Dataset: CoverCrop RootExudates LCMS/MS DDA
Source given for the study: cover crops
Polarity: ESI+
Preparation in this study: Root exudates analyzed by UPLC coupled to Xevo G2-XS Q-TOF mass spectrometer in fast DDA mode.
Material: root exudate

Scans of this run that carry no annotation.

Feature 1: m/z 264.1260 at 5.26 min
131.0865 16.48
149.0182 15.31
149.0255 45.97
180.0872 32.72
181.0936 100.00
182.0940 24.20
193.0874 61.68
194.0894 17.79
194.1016 68.32
195.0974 35.19
195.1124 14.36
195.1203 15.42
196.1115 15.42
208.1103 20.21
221.1168 29.80
234.1192 15.16
248.1411 17.28
249.1545 97.93

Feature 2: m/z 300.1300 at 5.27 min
107.0907 42.98
131.0864 67.14
139.0482 49.59
141.0693 50.34
171.0782 58.73
172.0795 45.77
173.0651 36.06
183.1121 43.49
200.1107 40.42
212.1111 47.48
222.1029 58.21
224.1032 37.42
224.1116 100.00
237.1216 46.52
237.1692 52.62
240.1451 47.00
255.1108 52.62
282.1434 52.62

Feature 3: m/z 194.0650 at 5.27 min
145.0928 2.48
152.0559 4.51
152.0668 7.38
153.0659 2.61
165.0723 8.41
166.0610 2.67
166.0721 9.94
166.0841 2.86
167.0732 44.88
167.0826 9.96
168.0809 10.12
178.0673 13.65
179.0745 100.00
180.0772 20.03
180.0906 5.27
180.0998 4.12
191.0714 3.65
192.0811 46.25

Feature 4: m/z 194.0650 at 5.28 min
135.0404 4.05
139.0548 3.36
152.0565 6.29
152.0656 12.82
153.0575 3.07
153.0690 2.84
165.0705 13.95
166.0620 6.36
166.0787 6.80
167.0747 46.61
168.0662 3.15
168.0785 3.16
176.0557 3.86
177.0658 2.90
178.0707 6.06
179.0733 100.00
180.0813 37.41
192.0807 44.66

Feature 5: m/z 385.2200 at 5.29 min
195.0617 2.43
210.0939 3.65
213.0753 3.52
242.1124 2.95
242.1243 3.12
254.1174 10.18
324.1959 100.00
325.1991 12.21

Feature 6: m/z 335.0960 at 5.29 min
109.1141 85.29
183.1188 72.49
189.0511 81.66
189.0904 58.71
189.0988 39.45
207.1037 69.60
212.1362 42.18
239.1830 48.62
254.1291 51.35
257.1911 39.45
267.1212 69.72
269.1515 42.18
287.1562 60.55
289.2165 57.78
299.1808 100.00
305.1155 98.15
320.0919 67.63
320.1046 84.55

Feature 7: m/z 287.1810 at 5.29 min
78.0333 11.61
78.0411 8.71
86.1067 13.33
105.0451 14.07
106.0304 55.66
119.0863 8.15
123.0553 100.00
123.0656 26.66
141.0751 5.80
159.1261 11.48
171.0845 8.05
179.0839 6.46
183.0817 7.65
189.0784 6.20
189.0984 6.20
203.0732 6.34
205.1352 19.40
228.1143 6.34

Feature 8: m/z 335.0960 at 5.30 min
133.0991 24.02
140.0397 29.90
149.0307 26.47
157.0985 25.00
161.1317 27.45
171.0809 41.16
189.0869 39.25
189.0946 83.26
189.1331 25.00
205.0950 31.86
209.1324 33.82
253.0625 35.79
254.1270 39.69
276.0816 33.32
291.2285 25.98
308.2134 32.85
320.1067 100.00
323.2631 25.00

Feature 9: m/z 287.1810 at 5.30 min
78.0357 11.58
106.0239 10.41
106.0321 37.79
106.0409 23.43
123.0546 100.00
131.0511 12.16
131.0894 10.14
133.1022 9.46
147.1143 10.36
154.0696 11.04
157.0930 9.23
157.1029 9.01
158.1024 11.04
183.0878 17.11
206.1535 10.14
211.1124 12.39
224.1666 10.36
227.1103 24.55

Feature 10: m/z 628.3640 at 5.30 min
89.0583 32.57
89.0647 45.78
133.0819 26.76
133.0884 100.00
151.0963 25.07
155.0760 16.56
175.1042 23.33
177.1135 17.98
195.1247 25.56
199.1007 16.99
239.1496 21.30
283.1780 22.72
500.8582 14.44
549.3229 15.38
552.6588 16.33
610.4454 14.67
619.9271 19.41
620.4325 32.89

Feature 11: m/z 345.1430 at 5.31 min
185.0976 5.51
197.0984 6.48
198.1035 5.86
199.1165 9.21
211.1130 100.00
212.1125 6.82
224.1175 4.42
225.1253 5.23
227.1105 3.30
239.1434 44.85
239.1561 10.89
251.1447 4.50
263.1474 3.73
269.1184 6.52
273.1598 6.70
273.1710 18.25
281.1527 8.09
286.1832 4.87

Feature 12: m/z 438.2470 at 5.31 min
99.0118 4.73
114.0810 3.97
141.0974 7.18
157.0465 8.95
157.0635 3.97
208.1077 6.84
215.0937 6.92
228.1641 7.51
239.0858 4.05
309.1973 100.00
310.1984 22.28
310.2139 9.28
323.2376 4.39
324.2356 4.05
337.1924 8.27
379.2126 6.08
401.1641 7.93
424.7996 4.39

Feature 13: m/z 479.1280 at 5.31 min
149.0187 11.31
149.0267 41.10
157.0712 10.89
175.1168 10.40
179.0291 20.79
180.0371 8.91
207.0653 59.39
208.0715 10.89
215.0548 15.67
247.0590 8.75
256.0896 8.91
265.1021 50.91
265.1123 100.00
287.0962 11.55
304.2005 9.24
323.0602 10.89
375.0999 30.10
389.0627 10.89

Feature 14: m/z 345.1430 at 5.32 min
131.0867 4.81
185.0969 22.46
211.1117 100.00
212.1123 12.43
215.1083 4.67
224.1204 8.69
225.0921 5.18
225.1262 11.67
239.1417 59.13
240.1493 10.03
251.1422 6.16
257.1588 11.08
263.1479 10.66
264.1505 5.00
269.1161 14.92
273.1717 15.48
281.1556 10.93
299.1653 4.95

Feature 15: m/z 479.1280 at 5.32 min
114.0932 7.36
149.0221 11.99
179.0291 23.85
207.0609 19.58
207.0722 29.07
215.0464 8.46
229.0504 11.31
247.0686 9.28
265.1076 100.00
265.1167 33.78
266.1159 15.12
287.1030 7.57
304.1921 7.63
308.1791 13.22
375.1083 15.60
393.0480 7.77
397.2325 13.49
421.1096 15.54

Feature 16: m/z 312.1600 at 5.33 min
194.1537 60.23
195.1529 7.02
211.0775 25.18
212.0702 6.84
212.1638 25.67
226.0875 5.16
226.0951 8.80
226.1282 6.32
226.1391 9.33
229.1071 5.62
237.1286 5.19
242.1149 5.07
294.1854 100.00
295.1851 20.85
297.1725 17.34

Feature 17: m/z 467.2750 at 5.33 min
73.0296 5.77
80.0523 11.08
80.0584 6.01
87.0452 7.77
89.0602 83.45
102.0673 30.57
124.0799 21.66
124.0870 4.32
131.0708 7.03
133.0862 100.00
134.0867 4.43
146.0916 7.95
155.0966 8.13
155.1031 3.56
177.1130 26.90
178.1185 3.42
199.1248 2.98
467.2811 5.34

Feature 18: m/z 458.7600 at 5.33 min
80.0543 26.25
87.0425 17.59
89.0592 52.00
89.0642 36.67
102.0702 43.97
114.0892 16.16
119.1006 8.19
133.0866 100.00
177.1097 14.16
177.1191 10.81
207.0655 9.40
227.1718 12.03
239.1513 8.31
268.2155 8.07
358.1844 12.65
401.1743 10.48
404.1173 11.12
423.2347 10.60

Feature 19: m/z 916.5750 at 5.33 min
89.0597 3.81
131.0703 1.51
133.0835 8.66
133.0895 3.36
175.1021 2.14
177.1162 7.06
221.1402 4.72
221.1502 1.61
265.1591 2.13
265.1675 1.59
353.2187 1.73
441.2732 2.59
485.3076 1.99
678.5884 1.59
899.5404 33.52
900.5350 5.97
900.5694 3.91
916.5714 100.00

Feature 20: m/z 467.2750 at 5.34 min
58.0406 2.05
80.0555 15.43
87.0446 4.29
89.0589 54.20
102.0672 34.64
124.0802 26.25
131.0693 3.01
131.0769 2.22
133.0863 100.00
134.0869 2.44
146.0934 10.67
155.0958 7.58
155.1049 3.69
177.1121 23.69
178.1163 2.11
199.1307 4.76
221.1385 3.78

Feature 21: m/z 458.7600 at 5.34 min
80.0541 20.32
87.0471 11.29
89.0600 70.61
100.1132 4.68
102.0691 39.75
114.0915 7.45
124.0803 13.46
131.0723 7.00
133.0888 100.00
146.0927 9.70
155.0953 7.36
175.1083 4.77
177.1057 6.88
177.1154 13.27
268.7175 5.35
276.2011 4.93
342.1800 5.52
382.1462 4.60

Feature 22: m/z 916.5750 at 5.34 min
89.0567 2.80
131.0724 1.62
133.0861 16.09
177.1086 4.45
177.1174 4.27
178.1140 2.21
219.1254 2.43
221.1418 4.09
265.1641 2.54
353.2185 3.09
397.2441 1.89
485.2986 1.50
529.3243 1.54
831.4405 1.56
855.5174 2.13
899.5422 37.74
900.5519 20.70
916.5701 100.00

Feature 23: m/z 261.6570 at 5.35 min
84.0785 85.01
86.0990 76.86
105.0784 63.13
121.0986 35.60
129.9875 63.13
130.0805 32.64
131.0883 45.26
141.0680 48.41
148.0396 37.89
149.1004 97.41
157.1070 36.84
159.1207 33.69
175.1062 42.11
180.1436 32.64
192.0625 39.99
193.0974 100.00
217.0994 54.74
218.1192 42.11

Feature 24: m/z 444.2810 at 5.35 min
81.0349 7.03
89.0580 12.85
99.0624 6.13
114.0967 6.13
177.1060 6.88
177.1224 5.98
241.1152 6.43
245.1524 11.96
265.1606 8.37
279.2090 7.03
326.2806 6.43
336.1677 7.18
344.2538 6.13
365.2913 5.83
392.1829 6.13
417.2267 100.00
427.2470 6.28
436.2159 7.18

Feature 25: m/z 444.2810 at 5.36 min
133.0894 26.15
183.0818 8.21
208.0699 9.41
211.1077 11.82
230.0663 10.21
247.1049 12.02
255.1814 9.81
265.1745 19.63
288.1992 9.21
321.0740 10.61
322.7403 9.01
325.2689 10.21
373.1590 9.21
373.2455 8.21
384.1826 11.61
417.2249 100.00
417.2506 8.75
444.2753 13.66

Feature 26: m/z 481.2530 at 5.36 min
89.0569 22.14
103.0407 100.00
117.0723 13.83
133.0868 27.59
139.0898 12.56
140.0743 13.83
141.0643 17.03
147.0803 10.86
191.0929 13.83
199.1250 13.19
228.1365 13.41
233.0578 17.24
321.1777 12.13
355.0263 15.54
379.2062 10.86
423.2466 12.56
445.2711 12.10
481.2468 33.50

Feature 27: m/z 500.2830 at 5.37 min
83.0879 5.04
114.0921 8.00
201.1134 100.00
245.1401 26.59
289.1581 6.80
289.1698 18.80
289.1800 6.57
309.2600 8.95
333.1859 10.86
337.7513 5.82
379.7756 6.69
380.2971 9.91
381.2985 5.47
401.1989 9.70
431.8302 5.13
436.3172 9.64
444.3327 6.43
500.2870 7.68

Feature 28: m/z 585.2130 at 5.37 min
111.0516 8.47
211.1127 14.73
273.1916 5.25
281.1631 8.27
338.1876 4.44
351.7424 9.78
382.4646 5.55
400.8120 6.76
464.8130 7.81
499.2368 7.98
504.8845 6.86
505.3586 4.44
521.3633 4.44
528.8685 7.16
541.2433 100.00
541.2678 15.60
542.2485 12.71
577.3885 6.66

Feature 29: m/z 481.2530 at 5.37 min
80.0587 18.47
89.0571 22.71
103.0373 100.00
114.0909 17.89
124.0813 16.06
133.0870 35.60
147.0647 15.26
175.1077 16.32
177.1025 14.99
191.0494 23.81
277.1846 18.30
373.1957 16.86
379.2102 15.52
381.3112 18.19
388.1261 17.13
400.1118 14.46
445.2481 20.08
481.2547 65.05

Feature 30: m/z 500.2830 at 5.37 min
133.0906 10.76
201.1148 100.00
210.1482 11.24
227.1826 9.65
245.1331 22.79
254.8673 9.97
289.1688 9.41
323.2339 11.24
324.7591 9.81
341.2715 9.02
370.7713 10.76
372.7940 9.49
377.2253 9.81
398.3805 10.92
420.8215 9.02
427.3303 29.59
444.8405 17.72
456.3927 10.13

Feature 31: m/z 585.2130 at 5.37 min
211.1166 32.62
269.1281 7.71
321.2148 6.91
332.0990 6.52
333.0765 6.38
337.1806 8.64
361.1929 6.52
381.2599 5.98
397.2775 13.96
471.3430 10.50
499.2152 7.71
514.3687 8.51
541.2427 100.00
542.2267 9.57
542.2457 38.80
569.1067 6.65
576.8910 7.05
577.8942 6.97

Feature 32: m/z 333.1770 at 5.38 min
111.0842 4.64
143.0882 6.45
171.0793 4.91
185.1010 8.01
186.1064 9.00
187.1127 33.94
189.0920 25.32
209.1015 8.29
209.1341 4.82
211.1132 100.00
212.1179 21.31
213.1327 12.24
223.1108 6.79
225.1308 10.86
229.1250 10.55
279.1757 13.05
297.1862 44.46
298.1916 8.04

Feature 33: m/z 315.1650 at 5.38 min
111.0825 10.59
185.0941 9.05
186.0970 9.89
186.1068 13.81
187.1115 20.67
187.1206 10.56
193.1003 11.73
199.1117 10.42
211.0705 19.27
211.0808 33.96
211.1120 100.00
212.0800 8.15
212.1150 16.06
213.1289 22.09
223.1159 10.13
279.1735 10.64
297.1838 23.12
298.1931 15.59

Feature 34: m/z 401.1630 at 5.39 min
106.0692 9.07
114.0891 9.72
142.1262 9.93
157.1072 14.25
188.1496 13.17
196.1725 14.69
210.1049 17.05
210.1506 9.28
220.0867 9.28
227.1159 16.41
261.1458 100.00
267.1267 10.36
343.1699 21.56
343.1809 14.54
364.3022 9.93
383.1847 12.30
384.1305 12.52
401.1662 41.97

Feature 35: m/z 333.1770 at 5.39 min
143.0885 6.09
171.0802 11.07
185.0948 8.59
186.1016 9.13
186.1101 8.57
187.1104 18.74
189.0901 14.27
211.1126 100.00
212.1206 17.09
213.1294 21.63
219.0666 5.76
225.1204 7.45
229.1210 10.60
237.1267 8.56
279.1740 10.35
297.1853 44.02
297.1966 12.66
298.1912 13.22

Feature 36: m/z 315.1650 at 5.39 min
111.0834 11.91
185.0919 12.20
186.1006 15.63
187.1135 30.61
189.0891 10.27
197.0983 10.39
211.0739 86.01
211.1116 100.00
212.0768 11.91
212.1192 16.83
213.1250 10.01
225.0956 9.63
227.1147 10.21
256.1479 11.63
279.1396 10.77
279.1744 11.53
297.1868 32.63
298.1867 12.56

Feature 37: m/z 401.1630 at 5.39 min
92.0679 34.77
114.0950 39.11
148.1233 30.42
195.1109 68.82
213.2095 29.70
231.0714 34.05
253.1612 35.51
261.1391 66.51
261.1544 90.19
270.0606 57.93
316.1036 32.60
320.0875 100.00
343.1764 34.05
357.1729 31.14
383.1403 43.46
383.1574 32.52
383.1744 35.51
383.2947 34.05

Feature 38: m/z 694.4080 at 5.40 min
89.0609 34.74
103.0421 36.87
133.0878 100.00
177.1096 43.12
239.1527 24.35
243.1194 22.73
309.1954 31.18
439.2632 32.79
614.3480 40.58
615.4357 21.11
622.9730 27.93
622.9996 23.71
659.3915 25.00
677.3962 33.45
678.3961 22.73
686.4875 29.08
686.5095 44.12
694.4042 20.64

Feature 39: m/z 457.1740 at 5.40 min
89.0629 10.42
114.0913 13.02
150.0356 10.89
175.1012 10.66
210.1458 20.59
225.1167 11.84
238.1411 14.21
258.1884 15.15
277.2139 15.94
277.2283 100.00
278.2273 13.26
297.1373 10.66
304.7616 10.42
319.1445 13.26
359.2278 62.50
359.2431 30.30
440.2046 20.13
440.2938 11.13

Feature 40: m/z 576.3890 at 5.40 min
100.1083 34.86
297.2035 33.03
397.2862 33.03
434.3371 34.86
438.3206 52.29
441.7788 71.56
446.2864 42.20
458.3022 34.86
504.4219 61.47
516.7993 33.94
517.1495 33.94
533.3253 48.59
534.2700 37.61
548.4114 43.12
555.8978 41.28
567.4022 100.00
567.4272 33.94
568.4476 59.63

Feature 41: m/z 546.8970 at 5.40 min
114.0900 98.73
196.1674 45.98
209.1628 53.99
210.1486 54.72
341.2420 68.18
361.2998 49.63
369.8163 59.85
389.8061 94.98
389.8157 53.05
390.3212 46.72
392.2864 46.72
418.3366 100.00
466.3169 70.80
474.3818 62.02
474.8725 78.83
474.8970 63.97
483.4103 59.85
504.2623 69.32

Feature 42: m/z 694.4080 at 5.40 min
89.0603 26.86
133.0848 51.07
133.0918 26.71
177.1138 36.01
221.1370 16.91
228.1614 17.22
265.1662 20.01
566.4244 20.48
566.9406 16.97
623.4666 25.59
658.6909 25.07
676.4700 24.57
677.3978 44.82
678.3925 24.32
685.9747 19.73
686.4903 100.00
686.5158 24.06
686.9920 57.76

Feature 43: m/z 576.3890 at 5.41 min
180.0813 38.60
209.1794 53.54
241.1640 42.99
281.0955 56.14
317.7381 60.55
323.2697 33.35
369.2985 68.43
389.3066 46.50
397.3061 35.99
401.2137 41.24
445.3403 100.00
458.0849 33.35
480.0670 43.86
487.8568 36.85
504.8496 42.99
518.3301 33.35
524.0374 36.85
539.3781 40.35

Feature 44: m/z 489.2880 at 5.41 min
58.0440 7.84
80.0550 10.91
80.0613 4.57
87.0450 7.35
89.0581 48.66
89.0639 28.00
102.0634 5.71
102.0716 9.97
124.0800 31.40
133.0858 100.00
133.0940 21.74
146.0958 4.11
155.0970 8.88
177.1135 27.32
177.1248 6.46
218.1198 3.85
221.1343 9.99
398.3181 3.60

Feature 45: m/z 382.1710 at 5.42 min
122.1044 8.77
211.1122 8.90
235.1386 9.25
239.1060 44.02
240.1056 10.17
243.1064 15.06
254.1214 7.40
273.1228 8.21
282.1118 13.53
320.1960 14.33
324.1954 13.41
337.1592 6.82
352.1949 53.98
354.2093 100.00
355.2100 7.17
355.2265 8.33
364.1864 15.69
364.2011 20.08

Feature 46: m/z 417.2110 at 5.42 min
100.1112 3.48
179.1069 2.61
203.1456 2.61
211.0261 2.49
217.0813 2.66
240.1693 2.55
243.1755 2.61
253.0859 2.78
254.0845 2.66
295.1635 4.17
299.1690 3.13
299.1953 3.24
338.1779 16.75
339.1661 2.55
356.1874 100.00
357.1905 12.85
371.1972 3.19
400.2283 2.78

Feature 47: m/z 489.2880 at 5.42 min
80.0535 10.75
80.0610 4.97
87.0452 2.95
89.0596 51.22
102.0683 24.76
111.0719 3.67
124.0829 27.95
131.0693 3.52
131.0784 2.64
133.0862 100.00
134.0889 4.96
146.0885 3.46
155.1003 17.02
168.1084 2.62
177.1133 19.73
199.1269 5.59
221.1316 2.63
389.8102 3.59

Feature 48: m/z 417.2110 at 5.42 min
100.1116 6.35
109.0349 3.76
127.0736 3.49
128.0727 6.08
131.0841 3.04
152.0894 3.04
155.1303 4.11
209.1741 3.58
213.2250 3.58
299.2039 7.69
301.1042 3.49
338.1665 3.30
338.1840 5.51
356.1864 100.00
357.1934 11.36
374.1829 3.85
377.0917 4.74
399.1355 3.22

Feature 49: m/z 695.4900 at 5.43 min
133.0865 42.98
133.0929 14.42
134.0921 15.24
177.1122 15.51
341.2470 16.44
454.3328 17.89
510.3896 14.39
566.9202 17.66
567.4267 20.80
622.4413 14.54
622.9724 20.56
623.4691 42.19
623.9586 39.98
630.4449 19.38
678.4069 17.62
686.4987 69.43
686.9997 100.00
687.4986 19.34

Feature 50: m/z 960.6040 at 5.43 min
89.0605 3.37
133.0815 3.84
133.0874 9.33
133.1726 1.97
175.1077 2.21
177.1126 4.69
221.1375 2.88
265.1756 4.47
397.2410 3.37
441.2724 1.87
441.2962 1.77
485.3076 1.96
573.3494 2.64
916.6503 1.85
943.5691 34.69
944.5731 16.89
958.2383 1.65
960.5964 100.00

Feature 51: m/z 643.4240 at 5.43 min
335.7537 11.60
368.9922 15.26
457.2106 13.53
457.8091 15.08
464.8202 15.26
512.3577 12.75
514.3480 10.82
521.3715 43.48
521.8739 32.27
570.9036 22.61
571.4020 24.15
572.9256 11.98
577.8956 48.70
578.4244 11.98
594.4094 16.23
634.4400 29.37
634.9335 24.55
643.4266 100.00

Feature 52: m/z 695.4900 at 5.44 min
133.0913 29.63
177.1129 33.76
354.2509 17.65
510.3785 23.41
566.4241 39.70
566.9200 79.91
622.9667 27.70
623.4675 47.93
623.9554 24.65
629.9650 26.98
630.4619 21.54
631.4510 21.82
631.4814 18.49
678.4057 28.34
686.4988 61.57
687.0023 100.00
687.4965 39.33
687.9987 43.11

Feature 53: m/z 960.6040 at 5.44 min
89.0630 1.86
131.0683 1.62
133.0877 5.96
134.0919 1.50
177.1141 9.51
201.1116 1.71
219.1235 1.47
221.1362 4.15
265.1660 1.74
441.2742 2.05
706.7834 1.47
906.3561 1.44
943.5735 19.13
944.5427 2.86
944.5776 11.10
951.9360 1.80
958.4822 1.74
960.5955 100.00

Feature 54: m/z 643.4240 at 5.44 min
114.0947 28.27
210.1494 23.90
341.2411 21.55
408.2797 35.35
457.8157 20.20
464.8174 27.62
514.8888 34.70
521.3591 39.40
521.3860 26.94
562.4331 25.93
570.9010 45.80
571.4088 29.29
577.9067 60.86
584.9034 25.59
593.9016 20.54
634.4182 50.74
634.4353 67.08
634.9335 100.00

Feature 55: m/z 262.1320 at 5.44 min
93.0759 59.05
125.0652 29.91
130.9865 29.91
147.0522 25.20
149.0864 39.36
152.0546 26.78
152.1431 36.99
159.0885 26.78
159.1139 27.56
185.0929 48.82
191.0761 41.73
207.1213 29.91
209.1417 26.78
217.1609 51.18
235.0757 35.43
248.1040 100.00
260.1100 29.13
262.1338 44.88

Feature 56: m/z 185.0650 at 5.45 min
115.0521 11.93
115.0604 6.45
116.0607 2.16
127.0588 4.17
128.0617 17.80
129.0692 15.31
141.0713 100.00
142.0774 91.65
143.0789 7.48
143.0874 6.47
152.0596 5.87
153.0688 2.54
155.0885 2.57
157.1017 3.97
169.0712 2.02
170.0662 3.16
170.0748 4.01
170.0837 2.91

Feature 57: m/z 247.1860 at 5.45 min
83.0601 100.00
83.0847 2.13
84.0602 2.03
118.9248 2.32
124.0830 2.46
124.0910 3.31
145.0945 3.38
165.1392 80.81
166.1453 7.12
194.1034 2.97
207.0862 2.03
218.1033 2.32
232.1223 2.87

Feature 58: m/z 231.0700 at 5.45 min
128.0579 3.28
128.0675 2.43
129.0673 5.44
141.0682 6.10
142.0769 32.13
143.0814 4.99
157.1028 9.52
167.0855 2.38
170.0722 3.92
185.0966 100.00
186.1014 12.08
198.0677 2.78
213.0920 27.66

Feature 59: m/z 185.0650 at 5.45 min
115.0555 14.78
117.0710 2.24
127.0509 4.71
127.0596 3.90
128.0621 18.48
128.0690 4.44
129.0681 6.16
129.0773 3.25
141.0697 62.70
142.0774 100.00
143.0761 4.75
143.0833 6.88
152.0570 2.12
153.0748 2.22
169.0658 2.53
170.0762 8.40

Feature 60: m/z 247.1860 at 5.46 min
83.0606 100.00
91.0580 3.37
95.0843 3.58
96.0852 2.82
115.0602 5.16
123.0192 3.09
124.0878 15.41
165.1390 78.56
165.1493 12.92
166.1384 6.75
166.1485 6.47
204.0874 2.89
204.1003 2.99
205.0686 2.61
219.1156 3.31
219.1244 3.71
220.1075 2.89
234.1472 3.64

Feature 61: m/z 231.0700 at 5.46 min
128.0633 2.42
129.0711 7.98
141.0700 10.60
142.0778 38.40
143.0828 6.58
145.0696 3.91
155.0862 2.67
157.1016 10.80
167.0844 3.22
170.0727 4.32
185.0964 100.00
186.1000 14.61
198.0702 4.00
213.0924 44.90
214.0948 4.11

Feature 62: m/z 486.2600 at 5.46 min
117.0980 46.61
146.0670 37.86
209.1816 100.00
223.1425 60.21
225.2023 48.55
242.1189 50.48
260.2280 62.12
282.1775 50.48
299.1351 36.91
322.2467 34.95
342.9323 40.77
345.1185 34.95
355.1464 34.00
393.2124 34.00
398.3230 61.16
442.1620 48.55
468.1605 34.95
469.2535 59.21

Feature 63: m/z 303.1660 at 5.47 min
131.0840 23.46
145.0982 23.34
145.1066 21.67
157.1025 48.41
161.0974 24.27
169.1015 35.50
171.1190 32.76
183.1152 29.17
183.1247 26.12
189.0922 50.83
197.1325 51.66
199.1109 100.00
199.1458 22.99
211.1136 50.63
225.1608 24.76
239.1829 21.81
267.1781 72.22
285.1856 63.43

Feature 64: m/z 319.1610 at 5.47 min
145.1002 3.85
171.0791 8.62
175.0822 4.25
183.1167 3.61
185.0948 3.99
189.0908 100.00
190.0919 4.95
190.1045 5.34
197.1447 3.20
199.1112 3.78
203.1037 15.60
203.1129 11.07
209.0962 3.24
227.1057 12.11
227.1179 3.49
265.1562 16.80
266.1616 3.20
283.1732 5.77

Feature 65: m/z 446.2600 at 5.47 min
83.0872 12.67
96.0840 2.58
97.0854 2.46
100.1139 100.00
101.1130 6.09
111.0946 3.69
114.0913 5.35
149.0279 2.83
152.0404 2.58
179.0877 2.15
197.1307 2.21
267.7200 2.09
268.7333 2.28
285.1786 3.08
347.1409 2.15
393.2880 5.04
398.8256 2.28
420.6892 2.09

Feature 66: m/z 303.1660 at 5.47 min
131.0841 16.39
143.0862 30.49
157.1006 15.44
157.1119 14.90
169.1057 50.34
171.1144 21.72
181.1049 28.44
183.1171 36.99
189.0923 59.62
199.1125 100.00
199.1470 15.62
201.1284 17.65
211.1117 23.11
225.1329 16.26
237.1644 16.42
249.1606 17.38
267.1759 74.27
285.1836 31.62

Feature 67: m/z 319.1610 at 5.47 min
171.0816 15.32
175.0778 11.09
175.0857 4.71
185.1011 4.89
189.0915 100.00
190.0954 9.82
190.1025 5.35
199.1109 6.09
203.1038 16.52
203.1124 13.10
209.0958 5.91
227.1026 10.58
227.1123 13.39
228.1141 7.72
250.1381 4.52
265.1593 17.80
266.1611 5.65
283.1702 8.81

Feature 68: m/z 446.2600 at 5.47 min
83.0850 12.62
100.1086 38.40
100.1145 100.00
114.0924 19.78
136.0725 11.15
168.0582 11.57
217.0754 11.15
230.2362 9.47
245.1284 9.05
248.1244 10.10
257.1602 19.15
265.1123 11.15
268.1971 9.05
285.1795 11.36
327.1769 9.10
339.2635 9.89
365.1185 9.47
446.2595 17.68

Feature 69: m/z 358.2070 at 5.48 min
70.0733 14.71
143.0896 16.59
171.1197 91.46
189.0913 100.00
190.1035 24.10
198.0951 18.76
203.1053 70.17
215.1018 72.80
215.1105 71.24
254.1734 20.47
269.1877 43.07
281.1562 15.14
297.1507 14.71
317.1787 46.90
317.1876 16.24
340.2218 65.04
340.2448 15.06
341.2283 37.96

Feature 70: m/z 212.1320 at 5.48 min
94.0773 25.09
127.0523 14.75
141.0717 16.21
142.0796 25.81
153.0789 21.67
166.0775 12.64
167.0723 20.48
170.0725 12.65
180.0860 24.91
181.0897 20.21
181.0990 15.60
182.0930 15.11
182.1031 22.08
184.1110 15.16
194.0969 46.21
195.1015 100.00
195.1114 27.70
196.1119 48.49

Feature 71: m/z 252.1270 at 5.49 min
79.0597 50.82
105.0718 37.47
127.0520 34.86
128.0637 29.54
131.0846 23.63
133.0832 24.22
153.0180 26.00
180.0921 21.86
205.0933 26.60
208.0975 51.42
209.0926 22.63
209.1318 26.60
211.1114 100.00
222.1185 25.59
222.1339 66.76
225.0915 27.76
236.1412 24.82
237.1108 24.22

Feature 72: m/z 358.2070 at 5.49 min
72.0480 20.62
88.0813 31.55
171.1140 36.11
171.1238 70.80
189.0905 100.00
203.1036 31.66
203.1132 28.38
213.0922 54.59
215.1110 88.86
233.1403 20.50
253.1600 33.12
269.1864 19.23
270.1545 23.25
279.1735 29.12
317.1744 35.47
317.1857 38.39
340.2253 69.61
358.2044 41.24

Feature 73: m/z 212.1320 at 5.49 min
153.0701 6.07
154.0718 8.12
167.0688 7.15
167.0761 9.70
167.0886 6.79
180.0808 19.89
180.0901 17.39
181.0901 25.50
182.0937 19.64
183.1075 8.78
185.0921 5.39
194.0951 29.94
194.1051 21.53
195.1048 100.00
196.1077 16.20
197.0804 6.21
197.0938 11.29
210.0921 8.27

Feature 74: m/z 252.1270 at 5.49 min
94.0763 25.88
95.0464 23.47
108.0925 38.84
109.0335 23.47
127.9904 26.70
154.0862 82.54
183.1219 25.88
193.0974 55.83
197.0771 33.98
209.1320 27.51
210.0899 31.55
211.1093 100.00
211.1231 46.85
220.1178 25.88
221.1261 42.85
236.1435 37.21
237.1181 55.83
237.1721 34.78
